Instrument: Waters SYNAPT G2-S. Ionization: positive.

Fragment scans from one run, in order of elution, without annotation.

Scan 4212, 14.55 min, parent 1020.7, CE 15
peak 1020.3 I=100
peak 911.4 I=67
peak 1020.9 I=66
peak 1009.1 I=61
peak 1017.5 I=57
peak 1020.4 I=55
peak 1018.9 I=54
peak 824.5 I=53
peak 1010.4 I=52
peak 1019.1 I=51
peak 825.0 I=49
peak 1018.0 I=47
peak 1020.5 I=46
peak 1016.8 I=45

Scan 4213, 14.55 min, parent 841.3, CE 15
peak 129.1 I=100
peak 841.3 I=59
peak 832.2 I=54
peak 839.1 I=50
peak 717.4 I=48
peak 574.9 I=45
peak 841.5 I=44
peak 823.8 I=42
peak 825.5 I=41
peak 841.0 I=41
peak 825.8 I=38
peak 841.5 I=37
peak 120.1 I=36
peak 839.5 I=36

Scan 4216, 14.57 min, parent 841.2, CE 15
peak 841.5 I=100
peak 84.1 I=94
peak 841.5 I=76
peak 129.1 I=73
peak 120.1 I=58
peak 743.7 I=54
peak 824.5 I=53
peak 86.1 I=49
peak 631.4 I=48
peak 821.8 I=45
peak 838.5 I=45
peak 717.4 I=45
peak 838.5 I=44
peak 699.1 I=42

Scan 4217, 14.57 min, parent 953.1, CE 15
peak 953.2 I=100
peak 953.4 I=97
peak 953.4 I=67
peak 953.3 I=53
peak 953.2 I=43
peak 953.3 I=42
peak 824.5 I=41
peak 717.4 I=40
peak 949.1 I=36
peak 953.2 I=34
peak 129.1 I=33
peak 951.2 I=32
peak 933.0 I=30
peak 949.2 I=27

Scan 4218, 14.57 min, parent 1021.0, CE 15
peak 1021.3 I=100
peak 1021.3 I=84
peak 1021.2 I=63
peak 1021.3 I=26
peak 1019.1 I=24
peak 1014.7 I=23
peak 1004.5 I=21
peak 1020.9 I=20
peak 962.0 I=20
peak 1021.1 I=18
peak 1021.0 I=17
peak 868.7 I=17
peak 824.5 I=17
peak 1017.8 I=17

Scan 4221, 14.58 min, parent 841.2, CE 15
peak 839.3 I=100
peak 841.4 I=80
peak 841.4 I=67
peak 717.4 I=66
peak 841.6 I=61
peak 129.1 I=60
peak 86.1 I=59
peak 838.2 I=56
peak 837.5 I=55
peak 717.9 I=53
peak 84.1 I=52
peak 830.0 I=50
peak 837.9 I=43
peak 830.3 I=40

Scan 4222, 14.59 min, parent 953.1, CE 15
peak 953.4 I=100
peak 953.2 I=37
peak 717.4 I=25
peak 824.5 I=23
peak 909.6 I=22
peak 825.0 I=20
peak 129.1 I=16
peak 950.1 I=16
peak 84.1 I=16
peak 951.0 I=15
peak 717.9 I=14
peak 933.1 I=14
peak 942.4 I=14
peak 873.3 I=13

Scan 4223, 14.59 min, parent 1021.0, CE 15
peak 1021.0 I=100
peak 1020.8 I=67
peak 932.2 I=64
peak 980.3 I=58
peak 631.4 I=51
peak 1008.5 I=49
peak 954.2 I=43
peak 1019.3 I=43
peak 1002.6 I=42
peak 1018.0 I=41
peak 1017.5 I=40
peak 1014.6 I=38
peak 1005.3 I=36
peak 825.0 I=35

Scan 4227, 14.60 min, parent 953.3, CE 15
peak 953.4 I=100
peak 953.2 I=58
peak 129.1 I=26
peak 932.0 I=26
peak 824.5 I=24
peak 825.0 I=19
peak 951.5 I=18
peak 896.5 I=17
peak 940.7 I=17
peak 717.4 I=15
peak 948.6 I=14
peak 124.7 I=14
peak 893.9 I=14
peak 950.8 I=13

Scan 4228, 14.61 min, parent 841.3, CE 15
peak 129.1 I=100
peak 717.9 I=99
peak 86.1 I=97
peak 810.1 I=88
peak 84.1 I=83
peak 120.1 I=78
peak 839.5 I=78
peak 824.5 I=72
peak 825.0 I=72
peak 820.2 I=71
peak 813.7 I=70
peak 717.4 I=67
peak 816.5 I=62
peak 834.7 I=61

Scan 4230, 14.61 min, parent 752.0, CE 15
peak 129.1 I=100
peak 120.1 I=86
peak 252.3 I=83
peak 717.9 I=66
peak 187.1 I=63
peak 717.4 I=57
peak 748.7 I=54
peak 84.1 I=53
peak 86.1 I=52
peak 342.1 I=51
peak 697.1 I=49
peak 104.1 I=48
peak 723.3 I=47
peak 640.7 I=47

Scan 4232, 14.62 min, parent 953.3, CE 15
peak 953.4 I=100
peak 953.5 I=67
peak 953.6 I=61
peak 953.2 I=40
peak 951.4 I=36
peak 824.5 I=33
peak 926.8 I=30
peak 717.9 I=26
peak 948.4 I=26
peak 717.4 I=23
peak 933.3 I=23
peak 950.9 I=21
peak 825.0 I=20
peak 951.7 I=20
